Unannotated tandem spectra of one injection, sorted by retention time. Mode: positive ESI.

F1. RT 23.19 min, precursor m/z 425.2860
425.2842 / 1000, 227.0418 / 96, 335.2347 / 58, 407.2663 / 21

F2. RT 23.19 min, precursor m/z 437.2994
419.2880 / 1000, 147.0821 / 381, 373.1740 / 135, 373.2831 / 135, 150.0271 / 85

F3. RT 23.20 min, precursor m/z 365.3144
348.2956 / 1000, 365.3193 / 768, 347.1941 / 499, 347.3006 / 125, 72.0832 / 114, 70.0618 / 112, 155.1117 / 83

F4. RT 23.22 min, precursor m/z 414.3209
118.0844 / 1000, 414.3250 / 162, 414.3166 / 121, 58.0698 / 30

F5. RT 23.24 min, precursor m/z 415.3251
369.1991 / 1000, 211.0602 / 275, 351.1862 / 198, 193.0495 / 93, 333.1584 / 61, 333.1730 / 61, 251.1002 / 53, 118.0890 / 42, 223.0941 / 33

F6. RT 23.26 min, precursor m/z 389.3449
356.0677 / 1000, 267.9917 / 868, 282.0515 / 310, 266.9995 / 226, 73.0485 / 79, 251.9660 / 73, 249.9918 / 73, 129.0531 / 52

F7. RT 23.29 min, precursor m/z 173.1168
90.9015 / 1000, 76.0211 / 252, 55.9343 / 178, 62.9840 / 147, 131.9264 / 91, 69.0481 / 88, 72.9364 / 68, 67.9336 / 65, 55.0619 / 39

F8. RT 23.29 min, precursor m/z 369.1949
369.1994 / 1000, 333.1703 / 459, 211.0666 / 407, 240.0658 / 315, 251.0957 / 307, 351.1734 / 272, 211.0555 / 209, 223.0974 / 173, 238.9871 / 150, 223.0730 / 116, 225.0853 / 87, 222.0598 / 86, 165.0544 / 75, 229.0737 / 59

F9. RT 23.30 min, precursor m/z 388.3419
266.9984 / 1000, 355.0693 / 756, 250.9647 / 566, 307.2664 / 480, 111.0798 / 217, 73.0497 / 208, 355.0484 / 201, 248.9971 / 192, 281.0430 / 179, 281.0511 / 179, 268.9784 / 150, 111.0443 / 136, 248.9724 / 96, 55.0575 / 79

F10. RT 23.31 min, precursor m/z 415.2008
369.1966 / 1000, 211.0653 / 382, 333.1750 / 159, 387.2138 / 100, 240.0682 / 87, 351.1816 / 79, 181.0576 / 76, 229.0703 / 51, 351.2007 / 32, 195.0773 / 31

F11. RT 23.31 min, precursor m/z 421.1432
367.1404 / 1000, 349.1199 / 975, 349.1508 / 975, 385.1595 / 853, 227.0239 / 786, 177.1259 / 463, 227.0390 / 393, 155.1046 / 217

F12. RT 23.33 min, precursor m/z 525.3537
441.3063 / 1000, 507.3503 / 235, 525.3546 / 199, 471.3348 / 151, 489.3181 / 119, 70.0690 / 73, 247.2051 / 55, 150.0797 / 43, 346.2726 / 32

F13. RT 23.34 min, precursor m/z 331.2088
141.0658 / 1000, 313.0374 / 559, 142.0758 / 502, 239.1767 / 488, 173.1341 / 416, 98.9819 / 314, 183.1091 / 285, 193.0967 / 146, 187.1443 / 144, 128.0644 / 119, 115.0534 / 113

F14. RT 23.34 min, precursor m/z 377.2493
201.0827 / 1000, 271.1648 / 891, 359.2614 / 824, 175.0757 / 474, 147.0771 / 463, 342.2521 / 456, 200.0784 / 300, 153.0805 / 262, 149.0219 / 259, 359.2818 / 256, 145.0669 / 227, 342.2354 / 152, 296.2325 / 91, 148.8694 / 65

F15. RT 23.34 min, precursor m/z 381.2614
381.2593 / 1000, 281.1169 / 126, 207.0703 / 81, 79.0533 / 67, 69.0748 / 47, 363.2602 / 36

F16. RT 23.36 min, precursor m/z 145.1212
62.9858 / 1000, 60.9882 / 278, 84.9645 / 257, 104.0050 / 205, 99.0477 / 123, 71.9506 / 105, 55.0201 / 92, 53.9430 / 91, 56.9431 / 70, 104.0151 / 63

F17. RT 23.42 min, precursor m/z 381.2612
381.2592 / 1000, 249.1772 / 33, 346.2700 / 20, 72.0825 / 9

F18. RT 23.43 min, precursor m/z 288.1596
242.1516 / 1000, 128.0632 / 122, 172.1148 / 88, 171.0811 / 68, 143.0855 / 58, 214.1619 / 49, 145.1030 / 47, 157.0811 / 47, 188.1019 / 46, 214.1498 / 44, 201.0064 / 42, 144.0827 / 31, 105.0753 / 31

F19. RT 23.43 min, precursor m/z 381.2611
381.2624 / 1000, 346.2769 / 168, 363.3013 / 147, 72.0815 / 98, 335.1653 / 71, 364.2784 / 49, 249.1794 / 41

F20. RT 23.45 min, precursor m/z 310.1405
310.1369 / 1000, 101.0602 / 439, 250.9012 / 415, 149.0188 / 267, 93.0420 / 253, 84.9596 / 121, 130.0701 / 100, 84.9521 / 81, 55.9372 / 65

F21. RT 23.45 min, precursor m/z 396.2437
396.2448 / 1000, 336.2287 / 545, 336.2181 / 229, 378.2906 / 194, 239.0809 / 155, 194.9394 / 140, 361.2599 / 95, 177.9670 / 83, 221.9552 / 74, 149.0269 / 61, 221.9657 / 37, 185.9606 / 34, 146.0264 / 30, 84.9638 / 23

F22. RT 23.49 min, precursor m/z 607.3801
282.1844 / 1000, 589.3752 / 960, 310.1745 / 563, 378.2215 / 425, 579.4107 / 405, 494.2940 / 393, 322.2100 / 347, 181.1339 / 327, 579.3626 / 324, 579.3834 / 322, 350.2511 / 283, 423.2655 / 277, 308.1964 / 266, 169.1019 / 208

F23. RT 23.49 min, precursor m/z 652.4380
579.3972 / 1000, 607.3700 / 941, 589.3687 / 763, 282.1844 / 506, 607.3917 / 470, 589.3965 / 300, 310.1685 / 198, 350.2371 / 168, 282.1644 / 151, 494.3076 / 150, 506.3455 / 101, 173.0951 / 89, 378.2442 / 87, 213.1569 / 66

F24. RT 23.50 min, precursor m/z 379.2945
379.2913 / 1000, 361.2922 / 469, 123.0768 / 143, 206.1156 / 123, 95.0871 / 84, 332.2586 / 78, 135.0713 / 75, 119.0859 / 70, 107.0822 / 67, 87.0934 / 60, 69.0719 / 36, 273.1838 / 35, 185.0898 / 29, 117.0678 / 23

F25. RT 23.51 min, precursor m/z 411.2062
333.1718 / 1000, 351.1844 / 551, 181.0569 / 216, 209.0436 / 155, 188.1039 / 73

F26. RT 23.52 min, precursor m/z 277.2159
156.8866 / 1000, 81.0673 / 958, 77.0401 / 934, 55.9403 / 597, 93.0699 / 514, 144.8690 / 320, 67.0501 / 218

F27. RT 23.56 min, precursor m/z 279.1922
149.0232 / 1000, 201.0454 / 165, 121.0283 / 104, 65.0402 / 46, 93.0338 / 45

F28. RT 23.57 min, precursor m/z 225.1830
192.9995 / 1000, 209.0287 / 626, 133.0176 / 141, 177.9752 / 122, 135.0091 / 106, 162.9499 / 78, 101.9525 / 77, 192.0098 / 63, 169.0949 / 59, 156.0870 / 57, 51.0294 / 44, 77.0430 / 40, 166.9865 / 39, 73.0504 / 39

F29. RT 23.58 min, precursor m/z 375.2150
270.9899 / 1000, 171.1187 / 662, 143.0896 / 563, 185.1322 / 413, 203.0456 / 288, 83.0868 / 277, 322.2348 / 182, 268.9899 / 166, 245.1825 / 158, 175.0763 / 134, 73.0468 / 86, 69.0468 / 84

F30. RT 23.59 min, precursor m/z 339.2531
207.0234 / 1000, 109.0956 / 968, 145.0959 / 558, 131.0820 / 530, 125.0566 / 518, 165.0109 / 446, 321.2514 / 415, 55.0595 / 344, 85.0666 / 320, 77.0379 / 305, 81.0762 / 209, 222.1834 / 173, 197.1258 / 163, 81.0680 / 104

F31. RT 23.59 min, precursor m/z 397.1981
332.2656 / 1000, 379.2905 / 987, 361.2869 / 530, 275.2018 / 370, 332.2447 / 305, 70.0660 / 233, 175.1108 / 147, 239.1755 / 134, 249.2164 / 88, 149.0933 / 68

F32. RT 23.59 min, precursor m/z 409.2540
409.2484 / 1000, 261.0512 / 216, 225.1160 / 160, 169.0989 / 52, 202.8676 / 38

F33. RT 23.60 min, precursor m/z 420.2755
155.1066 / 1000, 149.0221 / 671, 150.0286 / 637, 227.1642 / 516, 173.1145 / 430, 277.2083 / 347, 367.2928 / 228, 349.2858 / 222, 109.0984 / 217, 245.1765 / 210, 295.2299 / 153, 81.0737 / 134, 93.0667 / 129, 266.9650 / 97

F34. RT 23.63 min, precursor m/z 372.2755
268.0011 / 1000, 356.0709 / 717, 251.9677 / 553, 266.9961 / 490, 282.0497 / 454, 73.0472 / 338, 355.1032 / 232, 249.9926 / 209, 74.0509 / 179, 250.9734 / 179, 223.9439 / 155, 149.0445 / 126, 222.9288 / 112, 266.0253 / 111

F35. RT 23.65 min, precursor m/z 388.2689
266.9991 / 1000, 355.0666 / 955, 250.9653 / 406, 73.0479 / 261, 371.0913 / 171, 281.0491 / 167, 129.0535 / 155, 248.9866 / 135, 275.1986 / 129, 265.0203 / 99, 195.1348 / 82, 149.0418 / 72, 111.0439 / 64, 222.9384 / 62

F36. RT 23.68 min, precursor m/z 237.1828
132.9016 / 1000, 165.8995 / 697, 131.0917 / 275, 163.0408 / 230, 77.0411 / 106, 91.0544 / 57, 55.9340 / 45

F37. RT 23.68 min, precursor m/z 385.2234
275.1585 / 1000, 367.2177 / 931, 265.1852 / 720, 293.1832 / 666, 247.1675 / 611, 237.1124 / 598, 219.0987 / 575, 293.1626 / 516, 167.1022 / 377, 83.0887 / 354, 211.0645 / 282, 67.0560 / 239, 230.8897 / 148, 71.0499 / 82

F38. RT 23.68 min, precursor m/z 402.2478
367.2123 / 1000, 191.1043 / 513, 265.1767 / 477, 349.1999 / 391, 293.1719 / 287, 321.2554 / 249, 219.0996 / 141, 167.1068 / 135, 187.1465 / 114, 275.1631 / 104, 97.0740 / 82, 135.0427 / 49, 277.1778 / 35, 209.1222 / 30

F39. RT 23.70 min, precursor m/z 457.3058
333.1697 / 1000, 411.2025 / 378, 344.2591 / 375, 175.0837 / 168, 351.1642 / 149, 439.2875 / 133, 362.2769 / 107, 351.1854 / 92, 362.2573 / 91, 344.2425 / 88, 148.1205 / 77, 210.8309 / 46, 93.0706 / 46

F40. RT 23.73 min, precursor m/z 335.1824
335.1789 / 1000, 156.8964 / 190, 149.0214 / 139, 84.9586 / 35

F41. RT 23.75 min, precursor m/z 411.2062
333.1727 / 1000, 351.1788 / 274, 411.2042 / 153, 315.1501 / 123, 305.1791 / 109, 351.1925 / 82, 237.0715 / 80, 257.0703 / 42, 181.0518 / 35

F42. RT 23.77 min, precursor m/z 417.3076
357.2015 / 1000, 269.1161 / 579, 399.2365 / 352, 133.0599 / 305, 295.0955 / 303, 344.2565 / 164, 159.1130 / 111, 128.1107 / 100, 105.0710 / 90

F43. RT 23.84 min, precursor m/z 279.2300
149.0229 / 1000, 201.0460 / 125, 121.0283 / 84, 93.0344 / 45, 65.0407 / 42

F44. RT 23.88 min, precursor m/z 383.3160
365.3011 / 1000, 365.3213 / 984, 365.2817 / 806, 348.2780 / 803, 348.2885 / 472, 347.2744 / 472, 137.0874 / 395, 109.0980 / 353, 79.0582 / 349, 365.1468 / 322, 161.0576 / 321, 348.2627 / 315, 294.2380 / 289, 81.0710 / 228

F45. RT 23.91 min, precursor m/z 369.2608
238.9899 / 1000, 306.1924 / 535, 151.0148 / 325, 351.0971 / 305, 149.0262 / 298, 67.0616 / 267, 249.0842 / 257, 217.1217 / 240, 193.1096 / 226, 333.2053 / 223, 279.0799 / 204, 273.1913 / 202, 239.1697 / 189, 238.9166 / 189

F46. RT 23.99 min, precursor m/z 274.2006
201.0469 / 1000, 173.0515 / 351, 183.0327 / 111, 69.0719 / 68, 77.0380 / 54, 77.0454 / 54, 128.0572 / 46

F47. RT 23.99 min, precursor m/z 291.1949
235.0007 / 1000, 161.0988 / 621, 84.9596 / 602, 91.0571 / 156

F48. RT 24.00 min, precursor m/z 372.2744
268.0001 / 1000, 251.9676 / 407, 356.0652 / 393, 267.0001 / 381, 250.9686 / 319, 73.0483 / 276, 282.0460 / 262, 249.9893 / 139, 74.0497 / 130, 266.0136 / 115, 133.0119 / 67, 265.0248 / 67, 248.9839 / 60, 223.9340 / 56

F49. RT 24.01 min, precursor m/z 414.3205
414.3144 / 1000, 118.0845 / 468, 133.0623 / 55, 302.1470 / 42

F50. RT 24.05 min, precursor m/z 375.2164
359.0679 / 1000, 269.1906 / 394, 75.0419 / 274, 250.9795 / 251, 331.2280 / 192, 74.0476 / 136, 73.0503 / 95, 173.0969 / 69, 166.9545 / 68, 95.0883 / 51

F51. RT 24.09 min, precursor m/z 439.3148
421.3223 / 1000, 439.3147 / 419, 421.2987 / 400, 346.2832 / 325, 292.2201 / 256, 398.2046 / 199, 292.2390 / 171, 279.1371 / 167, 275.2033 / 166, 163.0731 / 160, 421.2657 / 154, 193.1170 / 139, 149.0992 / 122, 135.0808 / 116

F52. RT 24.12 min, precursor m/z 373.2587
268.9978 / 1000, 267.0040 / 823, 357.0641 / 679, 283.0513 / 490, 73.0484 / 430, 250.9863 / 354, 287.0011 / 329, 252.9657 / 278, 251.9656 / 247, 250.9677 / 246, 224.9301 / 175, 283.0634 / 163, 252.9725 / 154, 248.9880 / 153

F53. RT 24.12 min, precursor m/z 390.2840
357.0714 / 1000, 268.9958 / 570, 277.2137 / 330, 250.9750 / 314, 357.0481 / 312, 295.2207 / 256, 149.1304 / 202, 73.0482 / 170, 157.1033 / 166, 267.9955 / 162, 269.0105 / 109, 147.1105 / 80, 151.0399 / 41

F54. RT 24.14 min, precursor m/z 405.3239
279.2302 / 1000, 369.2961 / 971, 342.2754 / 575, 159.1217 / 392, 261.2231 / 389, 306.2486 / 272, 160.9884 / 197, 137.1301 / 182, 81.0711 / 175, 191.1442 / 161, 146.8717 / 141, 91.0570 / 111, 155.1107 / 97, 369.2609 / 75

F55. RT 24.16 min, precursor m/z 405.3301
342.2697 / 1000, 279.2348 / 940, 149.1398 / 305, 324.2661 / 291, 369.2620 / 233, 109.0684 / 168, 342.2810 / 149, 113.0958 / 129, 111.0486 / 128, 217.0502 / 119, 95.0924 / 118, 81.0720 / 56, 159.1112 / 51, 153.1267 / 50

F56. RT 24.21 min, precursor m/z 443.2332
397.2265 / 1000, 371.1951 / 501, 335.1898 / 408, 397.2476 / 148, 253.1561 / 118, 253.1280 / 59, 240.9535 / 58, 209.0854 / 54, 123.0799 / 41

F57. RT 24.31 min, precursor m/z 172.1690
72.9400 / 1000, 71.9299 / 943, 89.9397 / 580, 112.9560 / 489, 71.9521 / 387, 84.9593 / 325, 126.0885 / 283, 113.9637 / 180, 57.0689 / 148, 55.9351 / 94, 55.9404 / 63, 89.9069 / 62, 71.0880 / 35

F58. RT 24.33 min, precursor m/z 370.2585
267.0010 / 1000, 307.1815 / 394, 136.9914 / 169, 370.2598 / 139, 149.0278 / 132, 250.9651 / 114, 239.9875 / 112, 174.1168 / 95, 289.2302 / 61, 271.1608 / 59, 241.9252 / 56, 191.1093 / 50, 181.0495 / 48, 178.8837 / 48

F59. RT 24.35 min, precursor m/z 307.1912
289.1949 / 1000, 177.0916 / 609, 121.0240 / 446, 82.9915 / 428, 84.9593 / 373, 145.8515 / 316, 113.8732 / 279, 79.0525 / 174, 91.0536 / 125, 78.0475 / 115, 307.1938 / 115, 109.0984 / 68, 93.0677 / 63, 81.0348 / 59

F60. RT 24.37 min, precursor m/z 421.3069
292.2229 / 1000, 163.0756 / 914, 339.2052 / 719, 275.2029 / 647, 346.2691 / 545, 403.2743 / 392, 346.2910 / 363, 149.0217 / 317, 247.1996 / 307, 135.0848 / 302, 214.9189 / 286, 375.2991 / 252, 149.1001 / 238, 84.0827 / 179

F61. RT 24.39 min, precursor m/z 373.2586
268.9984 / 1000, 357.0650 / 653, 252.9647 / 444, 250.9787 / 385, 266.9982 / 378, 73.0480 / 338, 283.0459 / 264, 268.0007 / 186, 75.0455 / 90, 224.9339 / 87, 251.9742 / 82, 341.0234 / 78, 287.0109 / 64, 135.1108 / 57

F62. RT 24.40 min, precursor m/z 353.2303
353.2329 / 1000, 353.2450 / 155, 353.2200 / 153, 353.1019 / 62, 353.2100 / 31

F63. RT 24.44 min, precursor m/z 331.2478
98.9847 / 1000, 174.9892 / 381, 277.2128 / 288, 128.0619 / 261, 176.9784 / 230, 313.0180 / 204, 295.2333 / 198, 243.1744 / 180, 149.0940 / 141, 147.1086 / 140, 95.0854 / 56, 79.0601 / 51

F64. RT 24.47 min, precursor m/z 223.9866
192.0005 / 1000, 208.0317 / 647, 207.0386 / 229, 190.9990 / 183, 120.0001 / 97, 152.0641 / 87, 118.9948 / 87, 146.0494 / 86, 137.9660 / 83, 96.9381 / 70, 136.9377 / 62, 115.9983 / 57, 73.0461 / 30

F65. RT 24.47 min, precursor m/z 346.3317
98.9819 / 1000, 230.8951 / 579, 84.9599 / 263, 55.9361 / 71

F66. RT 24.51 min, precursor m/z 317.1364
317.1392 / 1000, 172.9817 / 208, 156.8883 / 205, 56.9710 / 119, 84.9650 / 49

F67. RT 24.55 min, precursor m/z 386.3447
368.3352 / 1000, 386.3389 / 724, 351.3057 / 482, 341.0858 / 381, 341.1049 / 266, 270.8900 / 146, 153.0734 / 137, 228.0667 / 134, 351.3253 / 125, 237.1721 / 102, 133.1030 / 102, 119.0913 / 97, 351.2342 / 83, 150.1324 / 81

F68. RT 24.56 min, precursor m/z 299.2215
283.0496 / 1000, 267.0207 / 702, 250.9906 / 659, 209.0252 / 232, 248.9812 / 181, 193.0014 / 134, 178.9997 / 123, 134.0948 / 106, 118.9235 / 100, 205.0154 / 98, 266.0179 / 75, 55.0557 / 68, 207.0162 / 66, 141.9596 / 55

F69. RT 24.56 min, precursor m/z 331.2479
98.9859 / 1000, 295.2431 / 534, 277.2210 / 448, 57.0754 / 254, 313.0291 / 244, 95.0903 / 168, 141.0732 / 164, 113.0976 / 147, 173.0374 / 136, 55.0599 / 128, 139.0547 / 126, 81.0775 / 124, 115.0594 / 111, 223.0350 / 103

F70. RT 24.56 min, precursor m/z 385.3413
367.3273 / 1000, 385.3433 / 656, 350.3125 / 440, 350.2899 / 94, 332.2900 / 67, 280.9213 / 62, 55.0599 / 36, 72.0829 / 31

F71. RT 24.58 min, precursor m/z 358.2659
341.0967 / 1000, 244.2177 / 183, 81.0706 / 105, 168.0641 / 101, 68.0606 / 96, 96.0907 / 76, 133.0973 / 45, 67.0572 / 32

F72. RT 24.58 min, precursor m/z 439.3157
439.3174 / 1000, 421.2994 / 544, 375.2799 / 513, 421.2540 / 408, 421.2830 / 408, 244.0280 / 310, 346.2661 / 246, 151.0781 / 81

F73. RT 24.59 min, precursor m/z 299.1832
283.0510 / 1000, 250.9894 / 251, 204.9946 / 113, 74.0500 / 102, 152.9895 / 98, 267.0212 / 65, 84.9625 / 37

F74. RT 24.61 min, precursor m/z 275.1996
202.0503 / 1000, 201.0434 / 374, 105.0718 / 331, 84.9601 / 297, 77.0377 / 232, 156.8910 / 184, 213.1732 / 171, 131.0852 / 168, 192.9362 / 122, 192.9513 / 122, 55.9366 / 110, 128.0594 / 99, 56.9665 / 89, 174.0534 / 77

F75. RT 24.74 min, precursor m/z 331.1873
331.1828 / 1000, 98.9834 / 580, 313.0446 / 261, 223.0350 / 251, 176.9879 / 96, 80.9784 / 86, 313.0182 / 85, 115.0518 / 77, 128.0635 / 54

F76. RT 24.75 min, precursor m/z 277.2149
84.9617 / 1000, 235.1684 / 562, 149.0150 / 443, 57.0735 / 329, 72.9377 / 248, 156.8982 / 182, 105.0269 / 149, 74.9332 / 63, 55.0583 / 54

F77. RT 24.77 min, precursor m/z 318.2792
318.2786 / 1000, 282.2600 / 447, 300.2868 / 277, 114.0721 / 136, 274.2751 / 106, 70.0701 / 89, 256.2691 / 68, 88.0788 / 60, 148.9728 / 26

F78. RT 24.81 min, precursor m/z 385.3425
367.3376 / 1000, 385.3459 / 808, 350.3026 / 413, 321.1822 / 288, 350.3186 / 207, 93.0671 / 174, 72.0812 / 147, 207.0328 / 115, 85.0700 / 74, 204.0505 / 57, 189.0674 / 55, 158.9254 / 51, 55.0565 / 45, 82.9486 / 37

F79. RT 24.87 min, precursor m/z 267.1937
156.8893 / 1000, 184.8814 / 594, 105.0306 / 317, 250.9754 / 190, 145.0051 / 140, 72.9389 / 132, 178.9641 / 103, 69.0758 / 50

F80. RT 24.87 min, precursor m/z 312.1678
149.0220 / 1000, 84.9632 / 590, 178.9008 / 548, 266.1373 / 376, 210.1206 / 371, 294.2096 / 263, 252.9034 / 244, 207.0257 / 221, 91.0605 / 195, 224.9109 / 154, 57.0707 / 116, 55.9393 / 115, 264.1377 / 83, 222.0911 / 76

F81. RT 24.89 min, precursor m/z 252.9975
98.9861 / 1000, 80.9761 / 543, 161.0235 / 355, 77.0430 / 297, 105.0313 / 291, 95.0849 / 265, 124.0762 / 117, 123.0455 / 117, 197.1189 / 98, 134.0948 / 81, 72.9377 / 60

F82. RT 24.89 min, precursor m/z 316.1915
116.9229 / 1000, 140.9158 / 686, 242.1226 / 539, 316.1946 / 411, 55.9341 / 86

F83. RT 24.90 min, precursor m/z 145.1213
62.9848 / 1000, 104.0065 / 700, 60.9877 / 193, 84.9586 / 162, 62.9299 / 154, 103.9609 / 144, 84.9652 / 97, 71.0527 / 89, 65.0421 / 85, 55.0243 / 52, 56.9671 / 40

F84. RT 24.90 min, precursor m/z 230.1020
212.0838 / 1000, 56.9631 / 346, 194.0804 / 319, 98.0604 / 227, 55.0584 / 170

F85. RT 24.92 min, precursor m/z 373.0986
268.9967 / 1000, 357.0659 / 637, 252.9635 / 434, 283.0400 / 278, 73.0490 / 274, 250.9837 / 209, 267.0059 / 189, 75.0425 / 157, 268.0005 / 149, 224.9286 / 149, 248.9850 / 117, 270.9852 / 109, 251.9608 / 105, 266.9839 / 81

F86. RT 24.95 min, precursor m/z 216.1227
198.1145 / 1000, 216.1196 / 845, 126.0922 / 519, 154.0859 / 334, 70.0676 / 193, 126.9774 / 130, 111.0441 / 122, 98.0588 / 114, 84.0844 / 106, 71.0510 / 97, 152.1014 / 47

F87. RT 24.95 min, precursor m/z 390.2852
195.1363 / 1000, 149.1315 / 876, 295.2321 / 722, 131.0896 / 361, 213.1546 / 358, 277.2175 / 350, 268.9931 / 344, 159.1147 / 331, 295.2122 / 331, 81.0686 / 315, 267.9941 / 286, 93.0681 / 270, 83.0887 / 239, 177.1277 / 233

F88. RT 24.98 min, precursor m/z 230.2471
230.2450 / 1000, 212.2404 / 245, 57.0720 / 183, 110.0625 / 78, 194.0843 / 26

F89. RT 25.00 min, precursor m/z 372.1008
267.9964 / 1000, 251.9689 / 665, 98.9832 / 477, 266.9963 / 317, 356.0702 / 296, 73.0468 / 267, 250.9657 / 189, 282.0429 / 168, 249.9777 / 159, 248.9858 / 158, 281.0527 / 158, 74.0515 / 140, 223.9327 / 131, 266.0100 / 123

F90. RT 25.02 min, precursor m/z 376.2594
376.2563 / 1000, 302.1855 / 267, 292.2000 / 135, 275.1724 / 120, 209.1276 / 93, 293.1884 / 92, 57.0724 / 72, 218.1273 / 48, 358.2499 / 43, 219.1116 / 36, 125.0710 / 33, 191.1147 / 27, 208.1472 / 23, 260.1522 / 20

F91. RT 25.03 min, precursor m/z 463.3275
376.2629 / 1000, 88.1125 / 145, 275.1717 / 102, 88.0829 / 50, 57.0680 / 40, 378.2719 / 34, 302.1804 / 31, 302.2000 / 31, 293.1763 / 30, 292.1864 / 30

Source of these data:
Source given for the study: vinegar
Acquired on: Agilent 5977B,  TripleTOF5600
Sample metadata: material: commercial vinegar
Project: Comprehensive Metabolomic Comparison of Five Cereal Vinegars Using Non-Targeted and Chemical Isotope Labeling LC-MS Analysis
